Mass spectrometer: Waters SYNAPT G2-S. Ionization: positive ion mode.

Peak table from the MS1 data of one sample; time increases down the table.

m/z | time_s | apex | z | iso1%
197.117 | 127 | 3.3e3 | - | -
163.112 | 127 | 3.3e3 | - | -
223.145 | 127 | 3.0e3 | - | -
219.102 | 127 | 2.9e3 | - | -
167.107 | 127 | 2.4e3 | - | -
145.102 | 127 | 2.0e3 | - | -
122.061 | 127 | 1.9e3 | - | -
222.111 | 127 | 1.8e3 | - | -
121.102 | 127 | 1.8e3 | - | -
145.049 | 127 | 1.3e3 | - | -
135.117 | 127 | 1.3e3 | - | -
410.106 | 127 | 1.2e3 | - | -
237.149 | 127 | 7.7e2 | - | -
195.065 | 127 | 6.0e2 | - | -
301.070 | 127 | 5.7e2 | - | -
175.076 | 127 | 4.5e2 | - | -
332.207 | 128 | 7.3e3 | - | -
202.098 | 128 | 6.2e3 | - | -
209.154 | 128 | 2.8e3 | - | -
267.121 | 128 | 2.1e3 | - | -
425.178 | 128 | 2.0e3 | - | -
161.097 | 128 | 1.4e3 | - | -
219.138 | 128 | 1.2e3 | - | -
207.065 | 128 | 9.6e2 | - | -
175.148 | 128 | 7.7e2 | - | -
127.039 | 128 | 6.4e2 | - | -
243.137 | 128 | 6.0e2 | - | -
211.144 | 129 | 4.1e3 | - | -
225.160 | 129 | 3.9e3 | - | -
279.169 | 129 | 2.3e3 | - | -
144.082 | 129 | 2.0e3 | - | -
159.100 | 129 | 1.5e3 | - | -
139.075 | 129 | 1.5e3 | - | -
309.131 | 129 | 1.1e3 | - | -
155.072 | 129 | 1.1e3 | - | -
281.149 | 129 | 9.8e2 | - | -
401.179 | 129 | 7.1e2 | - | -
592.297 | 131 | 6.3e3 | 1 | 35
147.044 | 131 | 6.2e3 | - | -
287.091 | 131 | 4.4e3 | - | -
165.128 | 131 | 2.0e3 | - | -
147.081 | 131 | 1.9e3 | - | -
159.117 | 131 | 7.6e2 | - | -
385.186 | 131 | 7.2e2 | - | -
171.116 | 131 | 5.4e2 | - | -
245.095 | 132 | 2.5e3 | - | -
291.101 | 132 | 2.4e3 | - | -
463.255 | 132 | 1.6e3 | - | -
225.149 | 132 | 1.3e3 | - | -
423.162 | 132 | 1.2e3 | - | -
253.143 | 132 | 1.1e3 | - | -
239.139 | 133 | 7.9e3 | - | -
256.154 | 133 | 7.7e3 | - | -
198.113 | 133 | 7.5e3 | - | -
194.191 | 133 | 7.3e3 | - | -
192.102 | 133 | 5.9e3 | - | -
279.134 | 133 | 5.3e3 | - | -
252.121 | 133 | 5.2e3 | - | -
165.091 | 133 | 5.1e3 | - | -
251.139 | 133 | 3.1e3 | - | -
134.097 | 133 | 2.7e3 | - | -
355.172 | 133 | 2.6e3 | - | -
238.144 | 133 | 2.4e3 | - | -
123.081 | 133 | 1.7e3 | - | -
170.118 | 133 | 1.4e3 | - | -
155.107 | 133 | 1.4e3 | - | -
387.126 | 133 | 1.3e3 | - | -
421.147 | 133 | 1.2e3 | - | -
205.123 | 133 | 1.2e3 | - | -
189.113 | 133 | 1.2e3 | - | -
209.128 | 133 | 1.1e3 | - | -
229.119 | 133 | 7.0e2 | - | -
211.096 | 133 | 6.4e2 | - | -
143.107 | 133 | 6.1e2 | - | -
287.055 | 133 | 5.6e2 | - | -
193.122 | 134 | 3.0e3 | - | -
316.122 | 134 | 2.1e3 | - | -
684.212 | 134 | 2.1e3 | - | -
440.189 | 134 | 2.1e3 | - | -
344.152 | 134 | 1.7e3 | - | -
211.133 | 134 | 1.5e3 | - | -
175.112 | 134 | 1.4e3 | - | -
181.050 | 134 | 1.4e3 | - | -
371.131 | 134 | 1.2e3 | - | -
328.212 | 134 | 1.0e3 | - | -
139.039 | 134 | 4.8e2 | - | -
223.095 | 135 | 3.2e3 | - | -
307.115 | 135 | 3.0e3 | - | -
160.076 | 135 | 2.9e3 | - | -
152.108 | 135 | 1.9e3 | - | -
365.116 | 135 | 1.6e3 | - | -
183.101 | 135 | 1.1e3 | - | -
204.102 | 135 | 1.1e3 | - | -
297.168 | 135 | 1.1e3 | - | -
204.068 | 135 | 8.3e2 | - | -
116.071 | 135 | 6.0e2 | - | -
281.136 | 135 | 4.9e2 | - | -
373.148 | 136 | 3.4e3 | - | -
153.090 | 136 | 3.3e3 | - | -
344.207 | 136 | 2.3e3 | - | -
414.248 | 136 | 2.0e3 | - | -
118.065 | 136 | 1.9e3 | - | -
164.038 | 136 | 1.7e3 | - | -
166.086 | 136 | 8.9e2 | - | -
349.122 | 136 | 7.9e2 | - | -
254.139 | 136 | 7.2e2 | - | -
311.162 | 136 | 5.9e2 | - | -
351.138 | 137 | 6.4e3 | 1 | 21
266.139 | 137 | 5.2e3 | - | -
306.131 | 137 | 2.5e3 | - | -
274.107 | 137 | 1.9e3 | - | -
165.128 | 137 | 1.6e3 | - | -
280.116 | 137 | 1.2e3 | - | -
253.118 | 137 | 1.2e3 | - | -
463.086 | 137 | 9.8e2 | - | -
258.134 | 137 | 9.0e2 | - | -
383.132 | 137 | 8.9e2 | - | -
283.165 | 137 | 8.8e2 | - | -
293.136 | 137 | 8.5e2 | - | -
301.121 | 137 | 8.3e2 | - | -
305.149 | 137 | 5.3e2 | - | -
327.202 | 138 | 6.6e3 | - | -
503.121 | 138 | 4.6e3 | - | -
357.152 | 138 | 4.2e3 | - | -
212.128 | 138 | 1.6e3 | - | -
249.110 | 138 | 1.5e3 | - | -
173.117 | 138 | 1.4e3 | - | -
239.126 | 138 | 1.3e3 | - | -
331.136 | 138 | 9.0e2 | - | -
181.122 | 138 | 7.9e2 | - | -
268.155 | 138 | 5.5e2 | - | -
206.044 | 138 | 4.4e2 | - | -
139.075 | 139 | 4.1e3 | - | -
126.066 | 139 | 3.3e3 | - | -
149.060 | 139 | 1.8e3 | - | -
282.132 | 139 | 1.7e3 | - | -
167.071 | 139 | 1.2e3 | - | -
325.106 | 139 | 1.0e3 | - | -
231.138 | 139 | 5.4e2 | - | -
123.044 | 140 | 6.4e3 | - | -
328.211 | 140 | 1.9e3 | - | -
251.127 | 140 | 1.6e3 | - | -
188.107 | 140 | 1.3e3 | - | -
337.176 | 140 | 6.2e2 | - | -
263.164 | 140 | 4.8e2 | - | -
307.116 | 140 | 4.7e2 | - | -
385.186 | 140 | 4.7e2 | - | -
471.067 | 141 | 6.4e3 | - | -
163.039 | 141 | 5.8e3 | - | -
326.196 | 141 | 4.7e3 | - | -
162.091 | 141 | 2.6e3 | - | -
107.050 | 141 | 1.5e3 | - | -
247.133 | 141 | 6.6e2 | - | -
294.150 | 141 | 5.7e2 | - | -
267.158 | 141 | 4.4e2 | - | -
231.080 | 142 | 3.4e3 | - | -
399.163 | 142 | 1.7e3 | - | -
369.152 | 142 | 1.4e3 | - | -
272.092 | 142 | 9.7e2 | - | -
211.170 | 142 | 8.1e2 | - | -
211.131 | 142 | 7.9e2 | - | -
275.100 | 144 | 2.7e3 | - | -
229.121 | 144 | 6.2e2 | - | -
309.132 | 144 | 4.8e2 | - | -
325.163 | 144 | 4.3e2 | - | -
180.139 | 145 | 6.4e3 | - | -
109.101 | 145 | 5.1e3 | - | -
410.168 | 145 | 3.8e3 | - | -
425.178 | 145 | 3.4e3 | - | -
151.112 | 145 | 2.8e3 | - | -
123.117 | 145 | 2.7e3 | - | -
293.147 | 145 | 1.7e3 | - | -
207.065 | 145 | 1.3e3 | - | -
223.132 | 145 | 1.2e3 | - | -
299.092 | 145 | 1.0e3 | - | -
359.166 | 145 | 9.2e2 | - | -
246.111 | 145 | 9.0e2 | - | -
337.158 | 145 | 8.4e2 | - | -
238.108 | 145 | 5.5e2 | - | -
210.114 | 145 | 5.1e2 | - | -
215.141 | 145 | 4.0e2 | - | -
175.148 | 146 | 3.4e3 | - | -
174.092 | 146 | 2.6e3 | - | -
135.044 | 146 | 2.2e3 | - | -
233.154 | 146 | 1.8e3 | - | -
427.194 | 146 | 1.7e3 | - | -
177.128 | 146 | 1.3e3 | - | -
251.164 | 146 | 1.0e3 | - | -
281.148 | 146 | 8.2e2 | - | -
193.159 | 146 | 7.2e2 | - | -
301.071 | 147 | 8.7e3 | - | -
469.074 | 147 | 6.8e3 | - | -
329.154 | 147 | 1.5e3 | - | -
442.172 | 147 | 8.8e2 | - | -
371.167 | 147 | 7.8e2 | - | -
197.059 | 147 | 6.3e2 | - | -
159.117 | 147 | 5.3e2 | - | -
182.129 | 148 | 7.9e3 | - | -
224.128 | 148 | 5.2e3 | - | -
149.097 | 148 | 4.5e3 | - | -
